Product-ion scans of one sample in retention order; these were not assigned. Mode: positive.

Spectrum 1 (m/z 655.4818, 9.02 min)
655.4769:100 309.2774:8 153.1655:6 310.2822:6 203.1820:5 229.1986:5 327.7624:5 419.2280:5 653.1212:5 97.1026:5 267.1756:5 338.1096:5 369.3644:5 567.3543:5 573.4559:5 651.5000:5 227.2104:4 246.1580:4 635.4919:4 133.0908:4 165.1270:4 233.0796:4

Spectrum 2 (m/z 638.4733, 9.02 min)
635.9919:100 638.4677:95 635.4881:90 636.4952:49 627.4786:24 626.9741:22 115.1118:21 173.1542:17 627.9805:13 298.7408:11 117.0918:8 233.1768:8 234.1819:6 327.7632:6 629.4534:6 231.1945:5 356.7764:5 628.4789:5 243.1695:5 369.2633:4 629.9556:4 340.3014:4

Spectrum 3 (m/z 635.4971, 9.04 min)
635.4918:100 626.9766:16 627.4777:11 173.1548:8 115.1117:5 298.7395:4 117.0923:4 627.9796:4 269.7206:4 233.1752:3 231.1956:3 629.4575:3 629.9562:2 630.4627:2 272.1974:2 175.1356:2 628.4841:2 157.1227:1 234.1796:1 241.2010:1 270.2185:1 328.2615:1

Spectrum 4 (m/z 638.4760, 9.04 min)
635.9919:100 638.4688:98 635.4896:84 636.4938:48 173.1546:24 626.9741:20 627.4770:13 115.1119:12 269.7191:9 231.1951:9 117.0908:9 629.4547:7 233.1749:6 627.9785:6 629.9544:6 175.1330:5 298.7386:4 630.4662:4

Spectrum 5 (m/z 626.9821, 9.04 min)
626.9761:100 173.1530:54 327.7596:24 115.1119:23 299.2443:23 231.1949:21 328.2675:19 298.7395:19 624.8046:19 174.1609:18 269.7208:17 175.1349:15 189.1474:15 328.7735:15 625.1306:14 278.7205:14 623.4821:14 624.5471:14 117.0939:13 241.2029:13 233.1746:12 243.1736:12

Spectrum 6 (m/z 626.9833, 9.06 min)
626.9781:100 173.1544:64 115.1117:20 327.7609:20 117.0903:18 298.7404:18 231.1957:18 269.7203:17 175.1336:16 625.4646:14 233.1742:13 243.1778:12 272.1991:11 356.7817:10 301.2176:10 270.2213:8 214.1536:7 174.1574:7 423.3565:7 624.7995:7 299.2441:6 289.2372:6

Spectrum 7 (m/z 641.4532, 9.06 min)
638.4688:100 637.9675:96 638.9712:46 641.4470:26 639.4725:21 173.1539:7 629.4559:5 629.9537:5

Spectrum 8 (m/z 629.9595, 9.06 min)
173.1533:100 627.4803:72 626.9779:68 627.9777:44 231.1950:42 115.1117:39 629.9544:35 233.1761:33 298.7395:32 175.1336:31 301.2206:27 214.1592:23 117.0902:20 269.7222:20 327.7597:20 174.1589:19 356.7829:19 234.1789:15 272.2001:15 625.1127:15 627.5581:14 330.2402:14

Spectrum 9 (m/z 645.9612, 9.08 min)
645.9557:100 642.4539:15 117.0938:12 641.9543:12 641.5050:11 107.9679:11 642.9478:11 637.4378:10 643.4964:10 365.1333:10 115.0824:9 232.1942:9 283.2628:8 271.1746:8 619.5029:8 463.3510:7 637.9481:7 307.2569:7 396.2669:7 642.3942:7 320.7955:7

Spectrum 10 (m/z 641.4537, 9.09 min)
638.4691:100 637.9677:75 638.9711:46 641.4490:20 639.4703:19 173.1540:9 629.9589:6 629.4516:5 214.1539:4

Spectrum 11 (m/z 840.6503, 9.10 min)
227.2003:100 840.6401:61 228.2063:21 109.1028:7 283.2574:6 838.6782:5 171.1410:4 640.4655:4 360.2510:4 365.1429:4

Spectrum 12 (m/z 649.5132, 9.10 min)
649.5068:100 646.4540:35 645.9500:25 646.9536:23 647.4627:22 337.1060:14 173.1558:11 117.0896:10 627.4785:8 328.2628:8 646.5838:8 207.1202:8 641.5021:8 647.5679:7 647.9695:7 642.1118:7 615.4949:7 629.3942:7 267.2318:7 631.9305:7 205.1905:6 325.2672:6

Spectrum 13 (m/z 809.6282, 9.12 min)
809.6163:100 640.4355:26 281.2492:20 807.5908:19 173.1547:19 365.1298:19 601.4168:18 117.0918:17 805.8755:14 807.6419:13 371.2377:12 116.1171:12 309.2868:12 645.5021:11 128.0774:11 175.1321:11 250.9002:11 277.1395:11 289.2300:11 800.5565:11 298.7060:10 336.1917:10

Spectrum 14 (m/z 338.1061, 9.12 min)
338.1070:100 336.2249:25

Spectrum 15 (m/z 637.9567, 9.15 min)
635.4895:100 635.9902:76 626.9749:15 173.1543:15 627.4783:12 115.1125:9 629.4520:8 627.9790:8 117.0909:7 231.1961:6 298.7409:6 233.1765:6 269.7199:5 327.7616:4

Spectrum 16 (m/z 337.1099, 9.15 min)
195.2107:100 271.1944:90

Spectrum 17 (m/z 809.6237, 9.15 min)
809.6163:100 115.1112:27 173.1536:21 115.0754:19 117.0910:18 231.1944:14 643.5288:14 283.2614:14 639.4418:12 149.1351:11 233.1749:11 789.3513:10 115.1294:10 231.1413:10 738.5394:10 195.1302:9 244.1038:9 801.0945:9 801.5302:9 175.1324:9 295.2314:9 424.3362:9

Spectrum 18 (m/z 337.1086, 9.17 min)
337.1050:100 190.9014:3 269.2400:3 168.8652:3 255.2617:3 317.2127:3 219.0293:3 224.8701:3 285.1969:3 335.1881:2

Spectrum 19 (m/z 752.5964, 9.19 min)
227.2005:100 752.5885:90 228.2044:18 750.6396:10 283.2617:9 735.5555:5 228.2696:4 749.5474:4

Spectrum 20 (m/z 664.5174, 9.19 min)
664.5083:100 656.4953:33 173.1519:26 117.0902:25 115.0782:17 231.1986:17 661.5123:17 656.9891:17 662.1439:17 115.1152:16 233.1743:15 656.0082:15 658.4775:15 116.1128:13 272.2069:12 661.6904:12 175.1502:12 383.2481:12 661.5610:12 657.5114:11 302.2419:10 368.2581:10

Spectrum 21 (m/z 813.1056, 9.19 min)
809.6127:100 810.1133:88 810.6162:82 813.0966:65 811.1172:50 173.1522:22 115.1124:19 365.1386:19 283.2645:18 117.0911:16 291.2179:15 231.1948:14 369.2476:14 227.1983:11 232.1973:11 809.5168:11 116.1141:11 801.5956:10 199.0964:10 775.5536:9 562.4496:8 298.6716:8

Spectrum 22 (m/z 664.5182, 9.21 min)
664.5089:100 173.1532:14 657.0036:9 655.9979:8 115.1118:7 656.4966:6 661.4643:6 662.4867:6 231.1946:6 662.8723:5 405.3190:5 328.2594:5 659.4830:4 117.0906:4 465.3475:4 356.7728:4 171.1363:3 255.2382:3 661.6597:3 141.0982:3 322.1323:3 407.2915:3

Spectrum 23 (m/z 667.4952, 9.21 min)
665.0093:100 664.5123:97 667.4895:72 665.5142:37 656.5094:13 656.0018:9 231.1956:8 173.1544:8 255.2394:6 663.9374:6 117.0897:6 174.1577:6 309.2744:6 159.1402:6 387.2713:6 658.9707:5 175.1315:5 199.1722:5 664.3729:5 115.1128:4 664.9517:4 233.1701:4

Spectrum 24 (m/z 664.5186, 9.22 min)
664.5104:100 655.9946:10 656.4991:7 173.1536:7 115.1110:5 117.0905:5 175.1327:4 656.9987:4 233.1724:3 658.4671:3 269.7189:3 174.1554:2 291.2167:2 661.9928:2 232.1989:2 298.7416:2 658.0057:2 133.0837:2 414.8289:2 289.2349:2 662.4897:2 658.9567:1

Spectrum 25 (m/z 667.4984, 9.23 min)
665.0133:100 664.5108:97 667.4900:69 665.5123:36 656.4943:13 173.1541:11 117.0916:11 655.9973:10 231.1961:8 115.1120:6 658.4705:6 656.9996:5 233.1729:5 269.7165:4

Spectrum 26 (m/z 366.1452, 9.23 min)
366.1401:100 149.0622:10 139.9152:9 147.1122:9 163.9030:9 334.1534:8

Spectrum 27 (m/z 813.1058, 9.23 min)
810.1169:100 810.6180:91 809.6166:80 811.1241:55 813.0991:53 173.1552:37 231.1960:16 283.2621:14 175.1313:11 115.1147:10 801.5975:10 802.1134:9 117.0933:9 232.2042:9 429.2848:9 365.1362:8 157.1235:8 811.5296:8 227.2025:7 811.4282:7 366.1458:7 269.7202:6

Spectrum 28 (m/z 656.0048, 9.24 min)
655.9974:100 173.1535:45 327.7633:21 231.1986:19 115.1126:16 269.7174:14 299.2409:12 309.2769:12 298.7417:11 117.0915:11 654.4686:11 653.4702:11 233.1776:10 653.5143:10 175.1340:10 328.2571:10 159.1441:9 385.7998:8 174.1599:7 311.2180:7 289.2367:7 243.1747:7

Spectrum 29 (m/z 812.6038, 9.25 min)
809.6127:100 812.5931:99 810.1161:95 810.6153:78 173.1553:26 231.1982:13 115.1135:12 233.1751:11 365.1391:8 174.1603:8 117.0911:8 371.2442:7 801.6071:5 811.0415:5 234.1797:5 310.2857:5 366.1365:4 810.2258:4 810.5344:4 485.3463:4 123.9443:4 330.7494:4

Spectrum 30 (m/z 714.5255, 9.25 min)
714.5238:100 291.2214:18 711.5343:16 115.0782:14 306.2505:14 244.1720:13 147.1194:12 351.2159:12 465.2788:12 212.1837:11 217.9184:11 402.2415:11 517.3084:11 525.8445:11 265.2531:10 512.1888:10 578.2889:10 711.5752:10 101.0963:10 203.1735:10 228.1987:10 329.1929:10

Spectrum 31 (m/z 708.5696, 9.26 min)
708.5623:100 227.2019:98 365.1374:47 228.2014:26 199.1712:17 669.4686:14 359.2793:13 663.4595:12 495.2664:11 233.1770:10 161.1327:9 175.1277:9 231.1909:9 471.2759:9 706.5098:9 590.7474:9 261.1106:9 383.1466:9 528.7159:9 173.1574:8 323.3000:8 343.2343:8

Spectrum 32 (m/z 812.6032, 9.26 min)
810.1147:100 812.5960:74 809.6140:66 810.6177:64 173.1547:20 115.1123:12 233.1741:8 365.1343:8 117.0912:7 231.1951:6 801.5993:5 175.1331:5 543.3939:5

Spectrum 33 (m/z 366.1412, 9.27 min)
366.1377:100 243.0990:13 324.3339:9 107.9678:8 184.8896:8 248.2053:8

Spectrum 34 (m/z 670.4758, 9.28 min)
667.4896:100 666.9877:87 667.9909:46 670.4681:28 668.4927:22 173.1548:6 658.9764:5 214.1553:4 658.4730:4

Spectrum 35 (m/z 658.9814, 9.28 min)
655.9949:100 173.1537:93 656.4996:90 231.1949:72 658.9767:47 117.0909:44 115.1124:42 233.1753:36 657.0023:33 175.1328:29 298.7393:25 269.7186:25 301.2204:23 356.7823:18 289.2357:17 291.2173:17 299.2397:16 405.3239:16 243.1746:15 159.1393:15 234.1807:14 214.1530:14

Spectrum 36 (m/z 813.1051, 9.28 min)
810.1144:100 810.6168:83 809.6145:82 813.0939:72 173.1536:38 811.1160:20 115.1135:18 117.0917:16 231.1946:10 233.1728:9 811.0270:8 289.2408:7 371.2411:7 175.1326:6 463.3680:6 298.7402:6 809.8680:6 185.1357:6 101.0983:5 801.0918:5 810.0202:5 810.9665:5

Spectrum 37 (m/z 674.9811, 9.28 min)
674.9761:100 671.4738:27 255.2314:23 365.1334:22 670.9658:21 672.5022:20 671.9811:17 173.1546:16 673.4763:14 233.1767:13 666.4579:12 133.0935:11 554.2938:10 673.3998:9 115.1082:9 232.0609:9 243.9328:9 671.8394:9 227.1987:9 283.2679:9 655.5724:9 231.1949:8

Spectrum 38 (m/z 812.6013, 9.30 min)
810.1155:100 812.5968:93 809.6156:90 810.6176:46 173.1552:17 309.2800:16 231.1946:14 115.1115:7 117.0906:6 801.6045:5 369.2631:5 337.1106:4

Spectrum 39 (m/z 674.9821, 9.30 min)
674.9750:100 671.4777:35 670.9706:23 255.2322:21 115.1134:17 666.4725:17 365.1349:15 281.2455:10 298.7404:9 672.4899:9 107.9659:8 249.1680:7 329.2291:7 341.2375:7 366.2799:7 670.8405:7 672.8038:7 165.0938:7 302.2073:7 670.5149:7

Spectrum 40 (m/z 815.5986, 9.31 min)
812.0933:100 812.5933:85 813.0954:66 813.5948:30 309.2787:22 310.2816:10 811.6221:10 115.1103:9 173.1517:9 177.1172:8 231.1924:7 247.2448:6 669.9653:6 669.4487:6 647.5540:6 311.2216:5 812.5106:5 646.5348:5 813.9640:5 427.3061:5 811.5280:5 244.1721:5

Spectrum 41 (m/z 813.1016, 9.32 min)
810.1174:100 809.6137:91 810.6160:88 813.0957:70 173.1538:34 811.1229:32 115.1120:16 231.1959:8 809.6863:7 233.1742:6 365.1402:6 309.2768:5 117.0906:5 811.4007:5 804.0970:4

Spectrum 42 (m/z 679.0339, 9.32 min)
679.0242:100 365.1342:70 675.4697:61 675.9813:42 676.4844:42 677.4518:42 366.1398:36 255.2325:36 670.0059:29 337.1063:24 283.2675:20 674.9774:20 117.0917:19 667.4821:19 297.2821:17 676.9732:16 231.1986:15 297.2440:15 256.2441:14 388.7752:13 663.4650:13 207.2090:12

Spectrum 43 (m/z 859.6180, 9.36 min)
859.6111:100 227.1981:10 856.6573:10 255.2338:10 660.4340:7 855.6632:7 310.2822:7 522.7761:7 361.2327:6 369.7962:6 814.5680:6 838.6849:6 848.3896:6 294.2044:6 325.2010:6 737.0213:6 141.1194:6 153.1335:6 360.8512:6 363.2609:6 607.4040:6 669.4658:6

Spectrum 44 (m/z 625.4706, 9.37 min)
625.4642:100 173.1547:21 272.1949:11 228.1995:10 177.1544:9 337.1075:8 622.5177:7 623.4751:7 156.1176:7 205.1138:7 161.1354:6 153.0894:6 336.8046:6 617.7578:6 229.2079:6 243.2100:6 271.2357:6 279.2308:6 117.0918:6 141.1101:6 207.0345:6 214.1519:6

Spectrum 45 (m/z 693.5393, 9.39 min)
693.5328:100 173.1555:24 691.5198:19 115.1124:15 175.1306:13 311.2149:12 690.5726:10 280.2663:10 572.8569:10 654.1437:9 691.8716:9 227.1118:8 323.2969:8 171.1399:8 255.2405:8 99.0836:8 322.2789:8 686.5240:8 175.1596:7 257.2574:7 269.2435:7 313.2102:7

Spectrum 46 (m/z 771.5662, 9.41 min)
771.5586:100 227.2033:13 769.5981:11 768.6082:9 233.1631:9 767.6095:9 255.2323:7 768.0699:6 99.0479:6 571.3797:6 200.1752:6 222.1475:6 330.7316:6 198.1187:6 256.2355:6 387.3733:6 770.0327:6 196.1257:5 214.1519:5 444.8299:5 451.8727:5 615.4621:5

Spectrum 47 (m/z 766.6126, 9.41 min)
227.2025:100 255.2325:79 766.6020:56 228.2038:31 256.2406:25 764.6415:15 337.1002:12 309.2797:11 763.6646:10 273.2019:10 325.2946:9 763.0750:9 208.9183:9 197.0763:9 209.1137:9 214.1669:9 450.8210:9 667.4618:9 698.4784:9 123.9378:8 226.8990:8 321.9291:8

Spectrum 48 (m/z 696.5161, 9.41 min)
693.5305:100 694.0321:94 696.5118:63 694.5349:42 173.1541:20 693.6160:14 685.0157:14 115.1121:11 685.5147:11 233.1763:10 117.0921:9 686.0137:8 694.1875:8 175.1363:8 693.0230:7 686.5393:7 693.9701:6 347.2850:6 330.2292:5 694.7487:5 272.6993:5 628.4874:5

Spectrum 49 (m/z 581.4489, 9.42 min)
581.4415:100 227.2003:13 229.2018:12 327.2194:12 257.2477:12 579.4314:8 301.1593:8 291.2149:8 133.0891:7 470.7113:7 316.9190:7 326.9821:7 254.2432:7 297.2099:7 311.1516:7 311.3024:7 356.7918:7 579.9448:7 228.1992:5 578.5070:5

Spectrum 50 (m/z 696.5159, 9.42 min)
693.5314:100 694.0314:92 696.5100:63 694.5347:40 173.1555:17 685.5167:11 231.1971:9 115.1113:8 685.0195:8 693.8603:6 686.0220:6 687.9888:6 233.1728:5 269.7163:4 117.0913:4

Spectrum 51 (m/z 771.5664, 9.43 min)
771.5586:100 767.5961:7 769.6243:6 395.3689:6 351.2216:5 768.6035:5 301.7166:5 127.0758:5 556.4538:5 337.0942:5 552.7783:5 133.0844:4 228.2013:4 283.1783:4 402.3053:4 495.2777:4 770.0430:4 117.0895:4 163.0768:4 200.1722:4 309.2771:4 363.3292:4

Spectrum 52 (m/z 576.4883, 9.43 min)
227.2010:100 228.2030:29 199.1682:8 255.2361:6 338.3165:6 359.2856:5 114.1353:5 574.4221:5 574.9232:5 165.9276:5 205.1535:5 253.2169:5 267.2388:5 281.2453:5 298.1357:5 313.2028:5 325.2046:5 123.9421:4 271.2270:4 573.4321:4 96.0865:4 205.1079:4

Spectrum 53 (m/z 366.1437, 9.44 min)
366.1413:100 243.0903:16 151.0959:12 155.0808:12 106.0388:11 129.9902:10 265.1063:10

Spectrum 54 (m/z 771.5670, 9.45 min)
771.5586:100 543.3610:11 571.3818:9 255.2365:7 767.6072:7 215.1421:5 317.2303:5 393.2884:5 769.6090:5 129.9879:5 359.7644:5 173.1552:5 250.1574:5 190.1165:4 310.2717:4 339.2607:4 433.3524:4 522.8989:4 705.8375:4 109.1024:4 265.9875:4 301.2126:4

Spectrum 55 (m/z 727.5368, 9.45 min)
727.5294:100 725.5912:16 227.2077:10 723.5736:8 319.2448:7 269.7183:7 283.2661:7 344.7832:6 527.3608:6 228.1993:6 285.2639:6 305.7289:6 355.2797:6 113.0610:6 214.1518:6 233.1777:6 276.6994:6 408.3332:6 520.4151:6 714.5159:6 173.1573:5 337.1012:5

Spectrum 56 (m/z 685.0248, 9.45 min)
685.0184:100 683.5075:34 173.1548:29 327.7613:27 115.1152:25 269.7171:22 298.7420:22 117.0910:15 185.1357:15 682.1855:15 174.1557:15 385.8055:14 291.2167:14 175.1318:13 309.2783:13 233.1723:13 599.4534:13 682.8331:13 683.1793:13 330.7603:11 682.5605:11 386.2997:10

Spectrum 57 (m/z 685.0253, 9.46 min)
685.0182:100 173.1538:62 683.5012:44 117.0921:34 233.1752:27 115.1130:27 214.1542:19 231.1976:18 327.7603:17 269.7175:16 272.6960:14 298.7368:14 175.1367:12 299.2410:12 682.5140:11 309.2274:10 347.2743:10 133.0867:10 681.4764:10 289.2359:10 682.5722:9 185.1304:9

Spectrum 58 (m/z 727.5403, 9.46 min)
727.5304:100 337.1001:10 256.2335:8 499.3239:8 725.5760:8 272.1906:7 724.5795:7 577.4243:7 228.2068:6 255.2342:5 107.0897:5 227.2016:5 723.5777:5 97.1026:5 298.7542:5 698.4744:5 151.0929:5 243.1821:5 357.3402:5 463.3727:5 665.5831:5 721.5113:5

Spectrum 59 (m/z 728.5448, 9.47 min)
728.5347:100 528.3583:18 309.2782:17 698.9863:17 261.2041:15 725.0188:15 238.1885:13 698.4780:13 173.1576:12 714.0117:12 148.1050:12 243.1752:12 261.7056:12 301.2128:12 251.1964:11 321.2481:11 387.2285:11 393.8487:11 527.3505:11 576.5456:11 697.4644:11 726.0416:11

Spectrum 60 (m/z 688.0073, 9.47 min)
685.5182:100 173.1544:63 685.0192:60 115.1128:31 289.2358:29 686.0203:29 231.1958:27 233.1744:26 356.7810:20 272.1960:20 117.0912:19 269.7205:18 327.7607:18 684.5096:16 298.7391:16 175.1302:13 214.1557:12 116.1135:12 328.2614:11 217.1737:9 270.2151:8 429.2795:8

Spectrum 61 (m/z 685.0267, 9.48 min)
685.0164:100 683.5063:85 173.1548:49 231.1948:31 269.7231:24 115.1122:19 232.2001:18 175.1318:18 301.2176:17 327.7617:17 298.7396:16 233.1725:16 272.1990:16 414.8250:15 289.2380:15 356.7796:15 682.5109:15 405.3192:15 117.0913:14 270.2217:12 185.1320:11 677.8155:11

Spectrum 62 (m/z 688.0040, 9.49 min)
173.1547:100 685.0182:89 685.5190:83 115.1120:37 686.0244:32 231.1960:31 684.5085:26 175.1314:23 327.7645:22 269.7188:22 233.1757:21 289.2361:21 117.0928:19 298.7410:18 272.1972:16 241.1996:13 243.1772:13 299.7457:13 357.2876:12 405.3180:12 291.2141:11 250.2068:10

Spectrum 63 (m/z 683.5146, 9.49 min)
173.1533:100 231.1961:89 683.5056:84 115.1116:62 117.0913:48 233.1772:36 289.2394:32 269.7211:30 349.2603:25 175.1333:24 214.1519:24 243.1799:23 118.0937:23 234.1738:20 115.0761:18 157.1214:17 241.1998:17 232.1965:16 203.1606:16 347.2807:15 270.2219:15 186.1381:15

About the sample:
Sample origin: Homo sapiens
Acquired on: maXis
Preparation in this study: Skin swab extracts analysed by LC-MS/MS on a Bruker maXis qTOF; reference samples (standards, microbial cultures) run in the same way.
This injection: material: skin swab
Project: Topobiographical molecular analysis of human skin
